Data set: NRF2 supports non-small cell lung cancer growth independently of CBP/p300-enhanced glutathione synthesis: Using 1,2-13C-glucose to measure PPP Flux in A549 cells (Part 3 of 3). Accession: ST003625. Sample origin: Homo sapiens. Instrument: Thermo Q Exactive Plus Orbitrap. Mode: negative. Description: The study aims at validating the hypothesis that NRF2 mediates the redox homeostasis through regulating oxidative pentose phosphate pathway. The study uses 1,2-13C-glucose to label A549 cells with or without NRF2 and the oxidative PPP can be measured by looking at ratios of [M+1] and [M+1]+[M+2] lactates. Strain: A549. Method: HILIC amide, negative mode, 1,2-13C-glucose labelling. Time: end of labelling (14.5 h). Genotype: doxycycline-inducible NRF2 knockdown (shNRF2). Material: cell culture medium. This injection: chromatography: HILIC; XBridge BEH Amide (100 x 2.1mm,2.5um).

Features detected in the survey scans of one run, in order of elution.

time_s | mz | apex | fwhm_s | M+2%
118 | 127.000 | 9.5e5 | 2 | -
118 | 130.991 | 9.4e5 | 8 | -
118 | 116.933 | 2.1e5 | 6 | -
118 | 213.982 | 1.8e5 | 56 | -
118 | 165.021 | 1.5e5 | 6 | -
118 | 237.061 | 1.2e5 | 16 | -
118 | 182.988 | 6.9e4 | 2 | -
119 | 114.935 | 4.5e5 | 10 | -
119 | 117.055 | 3.4e5 | 7 | -
119 | 98.023 | 1.1e6 | 2 | -
119 | 166.017 | 1.6e5 | 4 | -
119 | 258.046 | 4.2e5 | 14 | -
119 | 137.009 | 9.2e4 | 9 | -
120 | 116.971 | 9.1e4 | 5 | -
121 | 98.023 | 1.2e6 | 5 | 5
121 | 248.846 | 4.7e5 | 6 | -
122 | 117.927 | 5.6e5 | 6 | -
122 | 286.912 | 2.0e5 | 2 | -
122 | 239.059 | 7.2e4 | 5 | -
122 | 122.035 | 9.5e4 | 19 | -
122 | 167.877 | 3.2e5 | 38 | -
122 | 171.873 | 1.1e5 | 11 | -
122 | 169.874 | 7.0e4 | 3 | -
122 | 216.853 | 6.9e4 | 3 | -
122 | 236.953 | 5.9e5 | 2 | -
122 | 169.877 | 3.0e5 | 37 | -
122 | 213.879 | 1.7e5 | 1 | -
122 | 255.822 | 1.1e5 | 1 | -
122 | 200.129 | 8.5e4 | 2 | -
123 | 121.943 | 1.8e5 | 3 | -
123 | 125.899 | 1.8e5 | 3 | -
123 | 257.819 | 8.6e4 | 1 | -
123 | 242.176 | 8.5e4 | 7 | -
123 | 201.017 | 8.0e4 | 2 | -
123 | 118.040 | 8.0e4 | 5 | -
123 | 119.946 | 6.5e5 | 3 | -
123 | 271.041 | 2.5e5 | 4 | -
123 | 201.036 | 1.1e5 | 6 | -
123 | 302.091 | 8.6e4 | 2 | -
123 | 127.025 | 8.2e4 | 2 | -
123 | 186.076 | 7.4e4 | 3 | -
123 | 255.196 | 7.3e4 | 6 | -
123 | 329.153 | 7.3e4 | 2 | -
123 | 185.045 | 7.2e4 | 3 | -
123 | 406.987 | 7.1e4 | 2 | -
123 | 132.899 | 1.2e6 | 2 | -
123 | 195.905 | 7.0e5 | 2 | -
123 | 310.036 | 5.9e5 | 2 | -
123 | 431.229 | 4.1e5 | 2 | -
123 | 230.035 | 2.4e5 | 3 | -
123 | 119.975 | 2.3e5 | 4 | -
123 | 187.046 | 1.8e5 | 2 | -
123 | 327.067 | 1.8e5 | 3 | -
123 | 195.077 | 1.7e5 | 4 | -
123 | 293.176 | 1.7e5 | 5 | -
123 | 168.835 | 1.7e5 | 5 | -
123 | 166.834 | 1.5e5 | 3 | -
123 | 129.990 | 1.4e5 | 11 | -
123 | 144.040 | 1.2e5 | 3 | -
123 | 273.038 | 1.1e5 | 4 | -
123 | 168.066 | 1.1e5 | 3 | -
123 | 247.021 | 9.4e4 | 2 | -
123 | 66.009 | 9.1e4 | 8 | -
123 | 314.084 | 8.8e4 | 4 | -
123 | 284.775 | 8.6e4 | 4 | -
123 | 329.064 | 8.3e4 | 4 | -
123 | 328.062 | 8.2e4 | 3 | -
123 | 241.050 | 8.1e4 | 3 | -
123 | 227.092 | 8.1e4 | 4 | -
123 | 346.118 | 7.1e4 | 3 | -
123 | 130.991 | 1.3e6 | 4 | -
123 | 135.970 | 1.1e6 | 15 | -
123 | 132.867 | 8.1e5 | 1 | -
123 | 176.038 | 5.1e5 | 3 | -
123 | 159.905 | 2.9e5 | 3 | -
123 | 243.046 | 1.8e5 | 11 | -
123 | 342.078 | 1.8e5 | 3 | -
123 | 314.995 | 1.6e5 | 14 | -
123 | 186.924 | 1.4e5 | 2 | -
123 | 268.801 | 1.0e5 | 3 | -
123 | 159.844 | 9.8e4 | 6 | -
123 | 344.075 | 9.6e4 | 2 | -
123 | 128.045 | 8.0e4 | 9 | -
123 | 98.060 | 7.9e4 | 6 | -
123 | 127.947 | 7.2e4 | 2 | -
124 | 167.836 | 1.4e6 | 14 | -
124 | 160.935 | 7.3e5 | 2 | -
124 | 174.963 | 5.1e5 | 3 | -
124 | 371.105 | 3.7e5 | 4 | -
124 | 105.969 | 2.4e5 | 2 | -
124 | 138.889 | 2.2e5 | 10 | -
124 | 173.828 | 2.1e5 | 11 | -
124 | 176.960 | 1.8e5 | 3 | -
124 | 197.807 | 1.5e5 | 4 | -
124 | 173.967 | 1.4e5 | 3 | -
124 | 150.886 | 1.4e5 | 5 | -
124 | 161.935 | 1.2e5 | 2 | -
124 | 295.085 | 1.2e5 | 4 | -
124 | 202.828 | 1.1e5 | 4 | -
124 | 242.103 | 9.7e4 | 2 | -
